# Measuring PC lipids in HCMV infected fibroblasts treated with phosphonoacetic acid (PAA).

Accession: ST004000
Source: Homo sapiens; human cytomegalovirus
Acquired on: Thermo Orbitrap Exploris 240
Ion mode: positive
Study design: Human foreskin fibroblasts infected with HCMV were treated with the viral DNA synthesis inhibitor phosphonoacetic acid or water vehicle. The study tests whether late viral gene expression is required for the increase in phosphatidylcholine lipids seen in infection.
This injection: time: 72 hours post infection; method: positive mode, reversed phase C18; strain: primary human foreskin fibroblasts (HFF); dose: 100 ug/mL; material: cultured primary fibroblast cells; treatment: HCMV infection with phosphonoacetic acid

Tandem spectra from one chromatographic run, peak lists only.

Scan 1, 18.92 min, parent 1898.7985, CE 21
{"mz_values": [214.806,220.220,328.981,524.516,699.346,750.071,1176.687,1755.926],
 "intensity_values": [780,897,801,829,999,876,874,905]}

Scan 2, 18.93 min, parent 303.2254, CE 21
{"mz_values": [88.112,102.128],
 "intensity_values": [232,999]}

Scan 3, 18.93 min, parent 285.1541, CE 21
{"mz_values": [72.896,112.897,116.966,159.013,171.018,201.060,241.091,243.107,270.219,285.154],
 "intensity_values": [80,85,274,475,78,515,237,644,87,999]}

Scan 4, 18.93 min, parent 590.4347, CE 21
{"mz_values": [82.955,92.919,102.128,385.325,454.156,590.431],
 "intensity_values": [134,119,999,128,141,300]}

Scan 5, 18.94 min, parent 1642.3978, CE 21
{"mz_values": [201.246,266.437,267.463,320.628,340.178,387.698,591.817,967.315,968.449,1085.151],
 "intensity_values": [927,838,943,848,855,999,933,996,941,948]}

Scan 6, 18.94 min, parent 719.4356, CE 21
{"mz_values": [100.120,107.140,269.963,346.331,350.171,391.283,436.343,459.084,508.467],
 "intensity_values": [816,934,920,868,848,783,999,785,805]}

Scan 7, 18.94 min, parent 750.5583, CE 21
{"mz_values": [88.112,750.558],
 "intensity_values": [999,569]}

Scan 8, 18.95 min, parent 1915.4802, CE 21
{"mz_values": [186.075,190.047,318.940,345.694,353.674,437.696,814.789,1304.670,1695.140,1747.078],
 "intensity_values": [837,825,841,853,961,999,939,982,901,899]}

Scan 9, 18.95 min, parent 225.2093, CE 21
{"mz_values": [88.112,100.112,102.128,143.118],
 "intensity_values": [255,660,999,105]}

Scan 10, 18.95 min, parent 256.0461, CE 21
{"mz_values": [88.076,125.107,194.009,207.186,256.046],
 "intensity_values": [82,135,618,74,999]}

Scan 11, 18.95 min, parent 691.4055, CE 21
{"mz_values": [120.063,166.795,300.034,310.236,366.412,394.325,491.520],
 "intensity_values": [889,915,841,941,911,818,999]}

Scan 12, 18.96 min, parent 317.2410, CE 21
{"mz_values": [77.075,102.128,201.229,203.085,299.163],
 "intensity_values": [113,999,101,548,113]}

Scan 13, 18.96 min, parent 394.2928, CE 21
{"mz_values": [55.056,55.929,64.996,137.932,149.024,150.026,209.117,220.999,261.819,394.298],
 "intensity_values": [392,492,395,359,402,999,865,402,389,742]}

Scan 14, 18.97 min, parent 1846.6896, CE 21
{"mz_values": [173.681,203.085,625.010,659.020,683.947,999.257,1282.217,1422.400,1578.871,1684.164],
 "intensity_values": [180,999,178,172,175,190,182,182,186,177]}

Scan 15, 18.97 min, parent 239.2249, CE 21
{"mz_values": [77.070,78.000,97.902,102.128,132.835,155.022],
 "intensity_values": [62,55,60,999,60,59]}

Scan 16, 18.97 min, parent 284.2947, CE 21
{"mz_values": [243.107,284.295],
 "intensity_values": [5,999]}

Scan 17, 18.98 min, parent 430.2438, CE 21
{"mz_values": [60.028,60.081,64.977,158.964,203.085,316.103,330.088,430.243],
 "intensity_values": [77,139,217,999,427,87,75,798]}

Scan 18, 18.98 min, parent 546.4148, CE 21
{"mz_values": [77.982,88.103,101.957,156.138,316.095,333.344,435.508,457.360],
 "intensity_values": [404,325,299,999,354,310,312,345]}

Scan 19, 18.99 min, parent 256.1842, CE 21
{"mz_values": [125.107,157.079,194.009,256.184],
 "intensity_values": [8,6,37,999]}

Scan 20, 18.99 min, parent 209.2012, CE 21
{"mz_values": [149.023,209.201],
 "intensity_values": [43,999]}

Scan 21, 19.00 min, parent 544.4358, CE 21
{"mz_values": [63.915,68.000,78.935,102.128,179.829,202.090,219.898,227.083,416.882,428.026],
 "intensity_values": [570,526,620,679,756,999,594,810,684,569]}

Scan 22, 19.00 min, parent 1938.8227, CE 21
{"mz_values": [179.280,228.679,281.905,714.025,791.366,858.991,988.571,1017.167,1503.292,1584.094],
 "intensity_values": [983,999,812,946,828,862,899,773,941,897]}

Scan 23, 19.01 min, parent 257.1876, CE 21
{"mz_values": [52.948,104.957,130.982,144.167,195.012,257.188],
 "intensity_values": [8,8,13,9,15,999]}

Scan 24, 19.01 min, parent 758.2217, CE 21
{"mz_values": [149.045,239.095,281.052,299.062,355.070,359.029,415.036,429.088,503.108,758.221],
 "intensity_values": [103,66,136,297,135,127,77,161,95,999]}

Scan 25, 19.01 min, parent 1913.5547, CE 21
{"mz_values": [201.154,306.163,379.973,388.855,452.704,494.487,591.097,1539.402,1758.774],
 "intensity_values": [760,860,753,688,772,719,880,777,999]}

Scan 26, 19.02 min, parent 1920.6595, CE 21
{"mz_values": [194.798,200.615,213.714,263.608,300.334,337.536,470.387,553.722,780.848],
 "intensity_values": [809,849,874,988,814,944,920,999,842]}

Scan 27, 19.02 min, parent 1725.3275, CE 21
{"mz_values": [177.602,388.367,470.152,480.498,632.826,756.425,1275.429,1645.075],
 "intensity_values": [938,805,826,902,835,750,725,999]}

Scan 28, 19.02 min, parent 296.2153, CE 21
{"mz_values": [125.107,207.186,296.216],
 "intensity_values": [232,453,999]}

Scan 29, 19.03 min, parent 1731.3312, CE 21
{"mz_values": [153.414,172.268,184.219,250.386,259.920,302.114,414.466,468.244,473.928,889.883],
 "intensity_values": [822,876,862,917,887,849,831,894,910,999]}

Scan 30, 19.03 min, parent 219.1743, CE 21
{"mz_values": [49.956,51.905,55.041,56.995,138.120,149.016,177.091,178.047,203.143,219.174],
 "intensity_values": [19,20,22,22,19,19,35,23,21,999]}

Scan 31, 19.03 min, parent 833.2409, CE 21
{"mz_values": [156.820,172.170,257.838,299.062,310.749,346.343,355.070,356.071,357.068,487.112],
 "intensity_values": [249,836,298,471,250,241,999,336,390,290]}

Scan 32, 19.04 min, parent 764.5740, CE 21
{"mz_values": [102.128,764.574],
 "intensity_values": [999,358]}

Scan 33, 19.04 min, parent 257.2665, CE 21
{"mz_values": [52.951,86.875,195.013,196.005,251.857,257.267],
 "intensity_values": [8,8,25,12,10,999]}

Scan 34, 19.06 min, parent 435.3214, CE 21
{"mz_values": [63.017,94.118,277.888,435.324],
 "intensity_values": [258,218,313,999]}

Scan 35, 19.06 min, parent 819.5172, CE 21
{"mz_values": [156.175,189.888,453.741,755.154,775.361],
 "intensity_values": [999,717,677,632,695]}

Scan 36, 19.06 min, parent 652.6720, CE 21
{"mz_values": [88.112,309.326,565.566,593.597,652.673],
 "intensity_values": [999,99,140,80,400]}

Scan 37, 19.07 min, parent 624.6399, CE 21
{"mz_values": [88.112,136.865,196.901,230.049,237.761,372.366,392.665,513.254,566.640,601.431],
 "intensity_values": [999,184,163,164,187,178,189,455,205,172]}

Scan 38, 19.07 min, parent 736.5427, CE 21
{"mz_values": [81.981,194.774,284.852,476.095,495.265,551.327,561.072,607.391,663.452,736.542],
 "intensity_values": [28,25,26,26,33,68,26,155,77,999]}

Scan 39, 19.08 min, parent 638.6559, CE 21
{"mz_values": [77.969,93.055,102.128,103.131,254.265,300.308,486.665,513.425,538.540,625.764],
 "intensity_values": [150,152,999,175,160,158,179,162,216,145]}

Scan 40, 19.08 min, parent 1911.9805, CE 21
{"mz_values": [169.643,240.862,265.822,282.451,290.624,496.395,518.632,539.931,1385.711,1774.443],
 "intensity_values": [687,687,799,776,730,692,679,743,809,999]}

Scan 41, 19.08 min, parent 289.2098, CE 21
{"mz_values": [84.997,88.112,99.878,225.093],
 "intensity_values": [141,999,147,125]}

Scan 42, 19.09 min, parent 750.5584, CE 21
{"mz_values": [88.112,750.558],
 "intensity_values": [999,550]}

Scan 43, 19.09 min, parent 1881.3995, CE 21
{"mz_values": [190.984,249.158,268.941,365.532,408.983,661.352,1000.011,1190.034,1526.694],
 "intensity_values": [688,790,787,835,742,777,776,999,809]}

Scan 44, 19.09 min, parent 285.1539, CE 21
{"mz_values": [105.919,116.966,133.986,159.013,166.941,201.060,229.279,241.092,243.107,285.154],
 "intensity_values": [92,240,76,519,82,483,81,288,970,999]}

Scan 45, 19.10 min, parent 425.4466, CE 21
{"mz_values": [90.022,258.754,365.791,381.072],
 "intensity_values": [553,630,999,686]}

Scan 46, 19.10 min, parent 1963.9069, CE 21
{"mz_values": [201.230,240.503,253.653,558.971,622.878,1122.633,1269.563],
 "intensity_values": [742,701,674,715,751,999,738]}

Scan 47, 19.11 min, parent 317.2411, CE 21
{"mz_values": [91.055,94.094,102.128,105.933,232.890,255.879,269.139,302.239,311.893],
 "intensity_values": [68,61,999,80,69,77,73,73,69]}

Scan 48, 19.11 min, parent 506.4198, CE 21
{"mz_values": [88.112,116.107,121.998,200.847,435.285],
 "intensity_values": [653,999,603,603,514]}

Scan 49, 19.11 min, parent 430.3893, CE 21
{"mz_values": [60.081,64.978,110.099,158.964,196.012,267.219,327.796,360.029,427.204,430.387],
 "intensity_values": [241,89,71,999,75,73,74,94,66,89]}

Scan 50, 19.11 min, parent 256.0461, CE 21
{"mz_values": [125.107,194.009,256.046],
 "intensity_values": [102,489,999]}

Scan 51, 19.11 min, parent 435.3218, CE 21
{"mz_values": [53.051,80.976,88.026,149.024,200.885,209.118,252.256,279.869,315.247,388.744],
 "intensity_values": [825,880,999,882,835,959,927,850,949,811]}

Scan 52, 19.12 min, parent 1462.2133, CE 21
{"mz_values": [239.037,258.074,357.337,554.033,928.826,978.370,992.278,1039.370,1153.132],
 "intensity_values": [960,906,772,999,900,864,896,848,941]}

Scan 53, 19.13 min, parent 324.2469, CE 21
{"mz_values": [125.107,207.185,285.120,324.246],
 "intensity_values": [257,634,85,999]}

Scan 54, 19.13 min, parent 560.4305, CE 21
{"mz_values": [63.068,89.097,158.965,170.154,174.067,228.762,324.702,352.276],
 "intensity_values": [395,415,539,999,396,392,365,400]}

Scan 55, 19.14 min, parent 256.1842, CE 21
{"mz_values": [125.107,194.009,256.184],
 "intensity_values": [6,41,999]}

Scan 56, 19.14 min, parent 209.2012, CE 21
{"mz_values": [149.023,209.201],
 "intensity_values": [38,999]}

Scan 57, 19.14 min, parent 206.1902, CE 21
{"mz_values": [51.998,52.073,66.078,125.107,206.190],
 "intensity_values": [40,43,48,75,999]}

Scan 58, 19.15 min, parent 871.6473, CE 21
{"mz_values": [110.944,151.149,209.201,276.838,346.869,435.114,483.962,864.946],
 "intensity_values": [106,98,999,127,125,101,97,100]}

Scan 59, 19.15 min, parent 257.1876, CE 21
{"mz_values": [87.916,128.845,194.011,195.013,196.005,213.033,257.187],
 "intensity_values": [9,9,8,41,13,10,999]}

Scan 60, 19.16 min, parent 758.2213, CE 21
{"mz_values": [149.045,281.051,299.062,341.018,355.069,359.028,415.036,429.087,503.107,758.221],
 "intensity_values": [81,128,290,82,131,114,99,133,98,999]}

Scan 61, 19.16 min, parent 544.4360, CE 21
{"mz_values": [79.107,111.140,158.964,191.178,201.252,210.158,227.083,308.353,353.347],
 "intensity_values": [389,325,439,348,361,418,999,360,344]}

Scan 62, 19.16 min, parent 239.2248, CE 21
{"mz_values": [59.972,64.091,95.008,102.128,114.947,139.894,161.950],
 "intensity_values": [71,72,64,999,69,74,65]}

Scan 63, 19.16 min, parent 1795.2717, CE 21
{"mz_values": [210.976,223.028,253.317,328.470,513.420,624.962,752.372],
 "intensity_values": [832,839,789,980,937,999,988]}

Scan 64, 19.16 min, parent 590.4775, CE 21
{"mz_values": [63.019,83.911,87.889,102.128,255.114,371.848,409.663,450.922,459.264,580.874],
 "intensity_values": [132,123,119,999,138,126,129,142,145,131]}

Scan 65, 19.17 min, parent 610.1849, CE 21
{"mz_values": [74.096,162.945,239.095,299.061,313.011,355.070,393.887,444.015,537.536,610.184],
 "intensity_values": [125,103,110,133,103,959,107,102,118,999]}

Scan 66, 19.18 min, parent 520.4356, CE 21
{"mz_values": [66.084,89.026,102.128,106.917,132.062,307.068,373.069,467.701],
 "intensity_values": [692,768,999,830,702,788,756,706]}

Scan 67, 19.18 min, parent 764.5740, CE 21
{"mz_values": [102.128,764.574],
 "intensity_values": [999,367]}

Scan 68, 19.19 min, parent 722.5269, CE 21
{"mz_values": [102.025,131.052,131.902,304.741,380.044,495.265,551.330,607.390,663.453,722.526],
 "intensity_values": [24,25,26,23,25,92,192,313,349,999]}

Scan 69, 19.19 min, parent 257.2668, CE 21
{"mz_values": [157.945,169.983,195.012,257.267],
 "intensity_values": [9,11,23,999]}

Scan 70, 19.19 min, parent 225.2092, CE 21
{"mz_values": [88.112,100.112,102.128],
 "intensity_values": [141,999,995]}

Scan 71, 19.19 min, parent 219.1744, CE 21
{"mz_values": [176.972,177.091,219.174],
 "intensity_values": [24,30,999]}

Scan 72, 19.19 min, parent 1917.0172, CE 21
{"mz_values": [304.782,358.285,438.001,467.457,802.630,839.531],
 "intensity_values": [914,999,853,909,821,963]}

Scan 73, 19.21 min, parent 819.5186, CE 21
{"mz_values": [115.024,135.111,156.175,187.022,238.274,475.854,482.296,641.106,643.067],
 "intensity_values": [462,510,999,477,409,387,452,531,426]}

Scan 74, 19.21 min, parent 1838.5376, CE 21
{"mz_values": [150.171,200.823,457.086,521.442,626.630,640.167,1057.381,1557.812,1588.019,1701.063],
 "intensity_values": [859,875,997,867,848,742,999,872,934,968]}

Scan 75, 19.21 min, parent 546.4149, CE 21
{"mz_values": [64.978,95.989,156.138,239.284,300.231,325.730,420.665,438.970,498.051,531.224],
 "intensity_values": [420,397,999,398,382,388,383,481,392,370]}

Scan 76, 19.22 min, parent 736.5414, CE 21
{"mz_values": [174.861,178.097,375.272,495.264,551.328,560.594,607.391,663.454,699.539,736.542],
 "intensity_values": [29,28,27,36,88,33,104,126,32,999]}

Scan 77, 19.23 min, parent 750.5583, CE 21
{"mz_values": [88.112,750.558],
 "intensity_values": [999,566]}

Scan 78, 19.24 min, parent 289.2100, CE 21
{"mz_values": [50.759,56.280,67.973,88.112,99.905,136.730,143.630,225.512],
 "intensity_values": [93,109,93,999,92,107,83,86]}

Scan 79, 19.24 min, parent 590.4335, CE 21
{"mz_values": [64.977,66.068,84.032,102.128,219.865,273.315,590.431],
 "intensity_values": [160,129,128,999,121,146,210]}

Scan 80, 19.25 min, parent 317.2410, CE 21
{"mz_values": [94.028,96.930,101.002,102.128,244.771,296.287],
 "intensity_values": [83,74,72,999,66,71]}

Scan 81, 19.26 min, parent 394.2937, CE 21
{"mz_values": [53.038,57.070,149.023,150.027,151.028,209.117,216.821],
 "intensity_values": [256,237,328,304,264,999,258]}

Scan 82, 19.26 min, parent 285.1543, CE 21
{"mz_values": [72.040,116.966,159.013,199.045,201.060,202.090,222.906,241.091,243.107,285.154],
 "intensity_values": [96,491,776,102,452,182,97,175,925,999]}

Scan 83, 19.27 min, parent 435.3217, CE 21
{"mz_values": [61.402,64.826,81.465,274.853,410.179,435.324],
 "intensity_values": [242,263,255,254,291,999]}

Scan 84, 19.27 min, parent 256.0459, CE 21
{"mz_values": [125.107,194.009,256.046],
 "intensity_values": [107,664,999]}

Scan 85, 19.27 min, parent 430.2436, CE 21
{"mz_values": [60.081,64.981,70.069,98.984,158.964,197.144,262.324,367.156,430.243],
 "intensity_values": [214,78,85,98,999,90,80,94,787]}

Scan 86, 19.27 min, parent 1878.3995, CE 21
{"mz_values": [245.485,246.900,259.499,294.458,375.391,435.613,532.395,539.094,564.838,626.831],
 "intensity_values": [739,742,719,999,742,763,679,792,762,811]}

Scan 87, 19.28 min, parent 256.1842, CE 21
{"mz_values": [125.107,194.009,256.184],
 "intensity_values": [7,40,999]}

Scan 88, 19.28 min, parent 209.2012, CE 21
{"mz_values": [149.023,167.034,209.201],
 "intensity_values": [39,6,999]}

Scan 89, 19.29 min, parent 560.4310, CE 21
{"mz_values": [83.884,170.154,346.161,414.188,438.718],
 "intensity_values": [513,999,500,530,514]}

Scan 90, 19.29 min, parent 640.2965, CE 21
{"mz_values": [102.128,203.069,383.271],
 "intensity_values": [999,136,128]}

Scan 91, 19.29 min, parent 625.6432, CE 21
{"mz_values": [80.951,88.112,90.107,134.916,221.083,439.403,488.544,513.256,625.639],
 "intensity_values": [117,999,131,135,134,156,139,164,516]}

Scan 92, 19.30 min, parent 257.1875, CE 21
{"mz_values": [50.956,195.013,257.188],
 "intensity_values": [9,24,999]}

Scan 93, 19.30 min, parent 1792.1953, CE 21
{"mz_values": [159.847,197.738,200.145,240.723,267.055,272.218,338.995,358.239,393.847],
 "intensity_values": [858,993,996,921,883,958,899,892,999]}

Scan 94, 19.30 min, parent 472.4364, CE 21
{"mz_values": [90.078,93.924,102.128,108.930,314.730,347.839],
 "intensity_values": [288,288,999,278,305,303]}

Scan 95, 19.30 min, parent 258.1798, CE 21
{"mz_values": [53.008,74.963,196.004,258.179],
 "intensity_values": [36,29,68,999]}

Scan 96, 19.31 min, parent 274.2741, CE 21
{"mz_values": [72.102,144.903,274.274],
 "intensity_values": [49,55,999]}

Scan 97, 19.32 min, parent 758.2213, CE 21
{"mz_values": [149.045,281.052,299.063,300.063,341.019,355.069,359.028,416.038,429.088,430.089],
 "intensity_values": [283,375,999,547,283,354,460,273,410,350]}

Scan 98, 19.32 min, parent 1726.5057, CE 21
{"mz_values": [219.209,273.309,336.238,382.299,420.513,595.667,705.526,790.323,1028.950],
 "intensity_values": [871,801,694,734,756,783,884,665,999]}

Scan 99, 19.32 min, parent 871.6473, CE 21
{"mz_values": [180.809,209.201,284.232,362.929,557.934,603.161],
 "intensity_values": [111,999,115,103,113,114]}

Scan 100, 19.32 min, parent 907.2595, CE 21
{"mz_values": [145.060,201.046,227.081,265.235,356.070,513.068,639.112,663.905,824.186,907.263],
 "intensity_values": [168,168,204,176,214,169,171,165,193,999]}

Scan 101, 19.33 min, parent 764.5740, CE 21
{"mz_values": [102.128,764.574],
 "intensity_values": [999,360]}

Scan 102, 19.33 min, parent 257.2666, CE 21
{"mz_values": [130.982,195.013,196.006,257.267],
 "intensity_values": [10,28,21,999]}

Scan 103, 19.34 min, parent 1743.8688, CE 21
{"mz_values": [245.282,463.173,735.024,901.400],
 "intensity_values": [878,796,786,999]}

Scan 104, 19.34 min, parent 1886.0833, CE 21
{"mz_values": [323.421,1029.628,1571.611],
 "intensity_values": [744,867,999]}

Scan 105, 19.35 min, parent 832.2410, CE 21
{"mz_values": [170.191,221.085,239.095,281.051,299.062,355.071,359.027,415.036,426.117,832.238],
 "intensity_values": [100,129,103,99,167,618,136,141,81,999]}

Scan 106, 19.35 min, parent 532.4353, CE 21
{"mz_values": [82.347,107.466,127.742,134.684,142.123,145.531,152.766,189.913,214.497,280.540],
 "intensity_values": [166,167,174,174,999,185,163,211,170,182]}

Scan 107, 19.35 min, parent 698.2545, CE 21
{"mz_values": [149.045,206.870,221.084,225.043,239.095,281.051,295.104,369.121,379.049,698.255],
 "intensity_values": [329,223,496,228,350,220,237,485,217,999]}

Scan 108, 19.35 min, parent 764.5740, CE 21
{"mz_values": [86.216,102.128,103.131,133.189,204.030,207.497,282.399,291.453],
 "intensity_values": [163,999,493,159,166,155,144,144]}

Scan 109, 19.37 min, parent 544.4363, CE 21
{"mz_values": [64.978,158.964,224.020,393.947,434.741],
 "intensity_values": [738,866,999,707,717]}

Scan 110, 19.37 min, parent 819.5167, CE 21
{"mz_values": [87.940,156.175,214.999,244.102,430.678,760.160],
 "intensity_values": [697,999,600,713,667,602]}

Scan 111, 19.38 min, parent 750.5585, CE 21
{"mz_values": [88.112,750.558],
 "intensity_values": [999,570]}

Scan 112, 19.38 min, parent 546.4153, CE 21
{"mz_values": [156.138,269.247,355.650],
 "intensity_values": [999,501,524]}

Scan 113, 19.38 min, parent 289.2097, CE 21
{"mz_values": [88.112,91.082,178.814,213.171,216.097,226.930,239.875],
 "intensity_values": [999,110,102,97,97,112,99]}

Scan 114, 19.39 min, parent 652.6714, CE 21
{"mz_values": [85.044,88.112,111.876,116.927,123.001,127.060,430.782,449.827,516.795,652.672],
 "intensity_values": [62,999,61,64,62,59,66,92,68,362]}

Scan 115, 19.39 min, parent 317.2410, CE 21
{"mz_values": [102.128,177.079,233.020],
 "intensity_values": [999,66,61]}

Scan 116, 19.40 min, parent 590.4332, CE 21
{"mz_values": [102.128,225.251,334.281,379.449,431.466,590.426],
 "intensity_values": [999,121,120,154,119,244]}

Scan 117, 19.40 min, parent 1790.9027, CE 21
{"mz_values": [164.498,238.282,268.757,278.475,567.112,1033.864],
 "intensity_values": [863,903,913,948,999,980]}

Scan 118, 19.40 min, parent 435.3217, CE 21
{"mz_values": [63.983,71.961,73.893,96.938,149.023,279.785],
 "intensity_values": [959,824,999,949,815,893]}
